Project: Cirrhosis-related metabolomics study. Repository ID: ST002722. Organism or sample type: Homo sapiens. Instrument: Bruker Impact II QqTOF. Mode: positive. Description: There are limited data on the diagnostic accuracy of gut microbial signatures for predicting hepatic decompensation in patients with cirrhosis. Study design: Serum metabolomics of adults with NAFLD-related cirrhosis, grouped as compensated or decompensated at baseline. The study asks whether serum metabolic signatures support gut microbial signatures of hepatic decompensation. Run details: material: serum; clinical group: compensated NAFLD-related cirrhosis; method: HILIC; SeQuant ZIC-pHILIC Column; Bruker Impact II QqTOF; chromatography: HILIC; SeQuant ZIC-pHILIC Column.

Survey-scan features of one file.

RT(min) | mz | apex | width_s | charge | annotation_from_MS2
17.54 | 959.018 | 5.8e3 | 39 | 1 |
17.54 | 631.006 | 5.2e3 | 48 | 2 |
17.54 | 959.521 | 3.2e3 | 39 | 1 |
17.59 | 802.019 | 2.8e4 | 33 | 1 |
17.59 | 105.996 | 2.1e4 | 54 | - |
17.59 | 81.031 | 1.4e4 | 66 | - |
17.59 | 795.011 | 1.2e4 | 45 | 1 |
17.59 | 966.026 | 1.1e4 | 33 | 2 |
17.59 | 713.008 | 1.0e4 | 45 | 2 |
17.59 | 918.016 | 7.1e3 | 39 | 1 |
17.59 | 1000.020 | 4.7e3 | 39 | 1 |
17.59 | 754.512 | 4.4e3 | 45 | - |
17.59 | 918.519 | 3.9e3 | 39 | 1 |
17.59 | 597.513 | 3.3e3 | 39 | - |
17.64 | 434.008 | 3.7e4 | 39 | 1 |
17.64 | 105.004 | 1.1e4 | 45 | - |
17.64 | 583.999 | 3.0e3 | 57 | - |
17.64 | 1000.522 | 2.7e3 | 39 | - |
17.69 | 754.010 | 1.1e4 | 45 | - |
17.69 | 911.009 | 5.7e3 | 51 | 1 |
17.69 | 836.515 | 4.4e3 | 45 | - |
17.74 | 501.996 | 3.8e3 | 54 | - |
17.74 | 672.509 | 3.0e3 | 45 | 2 |
18.03 | 284.972 | 5.2e4 | 26 | 1 |
18.03 | 202.968 | 4.2e4 | 26 | 1 |
18.03 | 530.982 | 3.1e4 | 21 | 1 |
18.03 | 448.979 | 2.9e4 | 23 | 1 |
18.03 | 612.985 | 2.0e4 | 21 | 1 |
18.03 | 366.976 | 1.5e4 | 23 | 1 |
18.03 | 694.988 | 1.2e4 | 21 | 1 |
18.03 | 776.991 | 8.8e3 | 18 | 1 |
18.03 | 858.993 | 5.2e3 | 18 | 1 |
18.03 | 844.979 | 3.4e3 | 18 | - |
18.08 | 120.966 | 4.8e4 | 32 | 1 |
18.08 | 598.969 | 6.1e3 | 23 | 1 |
18.08 | 434.964 | 5.4e3 | 26 | - |
18.08 | 680.972 | 5.2e3 | 21 | 1 |
18.08 | 762.976 | 4.0e3 | 21 | 1 |
18.08 | 792.964 | 4.0e3 | 18 | 1 |
18.13 | 628.959 | 8.7e3 | 23 | 1 |
18.13 | 516.966 | 7.2e3 | 26 | 1 |
18.13 | 710.961 | 5.5e3 | 21 | - |
18.13 | 778.950 | 2.9e3 | 21 | 1 |
18.18 | 546.955 | 1.4e4 | 23 | 1 |
18.18 | 464.953 | 1.4e4 | 26 | 1 |
18.18 | 726.934 | 2.7e3 | 21 | 1 |
18.23 | 300.946 | 1.7e4 | 29 | 1 |
18.23 | 562.929 | 7.2e3 | 23 | 1 |
18.23 | 382.950 | 6.7e3 | 29 | 1 |
18.23 | 270.956 | 5.0e3 | 35 | - |
18.23 | 614.944 | 4.4e3 | 23 | 1 |
18.23 | 644.932 | 4.1e3 | 23 | 1 |
18.23 | 696.947 | 3.3e3 | 23 | 1 |
18.27 | 218.942 | 1.6e4 | 32 | 1 |
18.27 | 532.940 | 6.4e3 | 23 | 1 |
18.27 | 480.926 | 5.5e3 | 23 | - |
18.27 | 450.938 | 4.1e3 | 27 | - |
18.27 | 286.930 | 3.9e3 | 31 | - |
18.27 | 630.917 | 3.0e3 | 23 | - |
18.27 | 578.903 | 2.7e3 | 21 | - |
18.32 | 316.920 | 5.8e3 | 28 | 1 |
18.32 | 548.914 | 4.8e3 | 21 | - |
18.32 | 466.911 | 3.2e3 | 24 | - |
18.37 | 136.939 | 7.0e4 | 33 | - |
18.37 | 138.938 | 9.3e3 | 34 | - |
18.37 | 234.917 | 3.4e3 | 25 | - |
18.37 | 398.923 | 3.0e3 | 26 | - |
18.47 | 122.924 | 5.9e3 | 26 | - |
18.47 | 302.905 | 2.7e3 | 25 | - |
21.56 | 118.086 | 3.8e3 | 513 | - |
24.94 | 83.022 | 6.9e3 | 488 | - |
27.81 | 250.177 | 2.7e3 | 54 | - |
27.84 | 228.195 | 7.7e3 | 69 | - | C13H26NO2+
28.33 | 393.240 | 2.7e3 | 102 | - |
29.32 | 73.065 | 3.7e3 | 70 | - |
